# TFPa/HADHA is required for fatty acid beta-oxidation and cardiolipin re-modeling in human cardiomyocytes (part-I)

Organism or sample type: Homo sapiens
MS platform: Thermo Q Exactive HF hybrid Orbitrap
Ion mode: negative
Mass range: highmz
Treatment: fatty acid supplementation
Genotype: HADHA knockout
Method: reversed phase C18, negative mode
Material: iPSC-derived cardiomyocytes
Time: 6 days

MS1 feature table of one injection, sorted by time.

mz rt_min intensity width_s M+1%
1588.171 5.75 2.1e5 4 103
1616.222 5.75 1.7e5 3 101
1496.145 5.76 6.9e5 4 95
1522.160 5.76 3.1e5 4 96
1487.127 5.76 1.6e5 3 -
1550.207 5.77 1.7e5 3 100
1420.113 5.78 4.8e5 2 90
1426.065 5.78 4.5e5 3 85
1498.153 5.78 4.5e5 5 58
1289.847 5.78 2.0e5 3 75
1350.033 5.78 1.8e5 2 86
1226.041 5.79 3.8e5 3 79
1512.139 5.79 2.0e5 4 90
1446.130 5.80 5.0e5 3 87
1376.049 5.80 4.6e5 3 84
1514.152 5.80 1.4e5 5 73
1263.831 5.81 2.1e6 4 75
1444.074 5.81 1.5e5 3 -
1538.149 5.81 2.1e5 2 -
1424.046 5.82 5.2e5 3 84
1494.087 5.82 3.0e5 3 77
1492.075 5.82 2.4e5 3 78
1402.064 5.83 3.4e6 3 90
1252.057 5.83 3.4e6 3 84
1470.090 5.83 1.6e6 3 92
1474.060 5.84 5.2e5 3 94
1320.082 5.84 5.1e5 3 87
1539.121 5.84 2.0e5 2 -
1542.086 5.84 1.7e5 5 101
1452.081 5.85 7.5e6 3 93
1302.072 5.85 4.0e6 2 87
1520.105 5.85 2.1e6 4 100
1278.071 5.85 2.2e5 3 85
1328.087 5.85 1.5e5 3 83
1290.072 5.85 1.5e5 2 76
1502.096 5.87 1.1e7 3 95
1428.080 5.87 7.0e5 4 92
1524.077 5.87 5.3e5 4 94
1547.123 5.87 4.5e5 6 -
1496.106 5.87 3.0e5 5 -
1482.104 5.87 2.4e5 4 41
1397.082 5.87 1.8e5 4 92
1490.096 5.87 1.7e5 4 95
1528.110 5.87 2.9e6 3 96
1478.096 5.88 3.9e6 3 92
1546.120 5.88 4.4e5 6 -
1497.108 5.88 2.9e5 5 -
1554.120 5.88 2.6e5 3 95
1548.127 5.88 2.4e5 6 32
1550.091 5.88 1.8e5 3 -
1500.076 5.90 2.0e5 4 105
1551.094 5.90 1.4e5 4 -
1509.176 5.90 8.5e5 3 100
1562.149 5.90 3.0e5 3 107
1588.168 5.90 2.1e5 4 100
1214.770 5.90 1.7e5 8 -
1535.191 5.91 4.3e5 3 90
1485.175 5.92 5.5e5 3 92
1538.150 5.92 2.5e5 3 96
1213.767 5.92 2.3e5 7 -
1353.862 5.92 2.0e5 4 73
1553.203 5.93 1.9e5 3 -
1554.211 5.94 1.7e5 2 65
1579.237 5.94 2.3e5 2 94
1488.137 5.95 6.8e5 4 92
1512.133 5.95 2.8e5 4 101
1568.187 5.95 2.6e5 3 92
1514.152 5.98 5.3e5 4 86
1608.218 5.98 3.8e5 3 98
1594.205 5.98 2.2e5 3 102
1540.164 5.98 1.9e5 6 76
1537.207 5.99 1.6e5 3 59
1530.148 6.00 2.7e5 2 98
1657.286 6.00 2.1e5 4 106
1496.107 6.01 2.5e5 3 -
1579.216 6.02 3.1e5 3 107
1497.110 6.02 2.5e5 3 -
1620.216 6.03 4.6e5 5 -
1634.231 6.03 9.1e5 4 102
1556.164 6.04 3.1e6 4 95
1538.117 6.04 1.8e6 4 97
1582.178 6.04 7.9e5 5 100
1564.131 6.04 6.9e5 4 97
1621.219 6.04 4.7e5 5 52
1522.121 6.06 2.9e5 6 89
1638.156 6.06 2.4e5 5 104
1560.095 6.06 2.2e5 4 104
1660.247 6.06 1.6e5 4 102
1488.101 6.08 7.8e5 3 89
1541.173 6.08 1.8e5 5 -
1510.079 6.09 2.3e5 2 89
1438.087 6.10 5.4e5 3 88
1460.068 6.11 2.3e5 2 91
1472.107 6.12 6.4e5 3 92
1284.083 6.12 2.6e5 2 85
1494.087 6.12 2.3e5 2 93
1486.083 6.12 1.9e5 2 87
1464.102 6.13 5.0e5 3 91
1566.185 6.13 1.6e5 6 104
1522.111 6.15 5.0e5 5 -
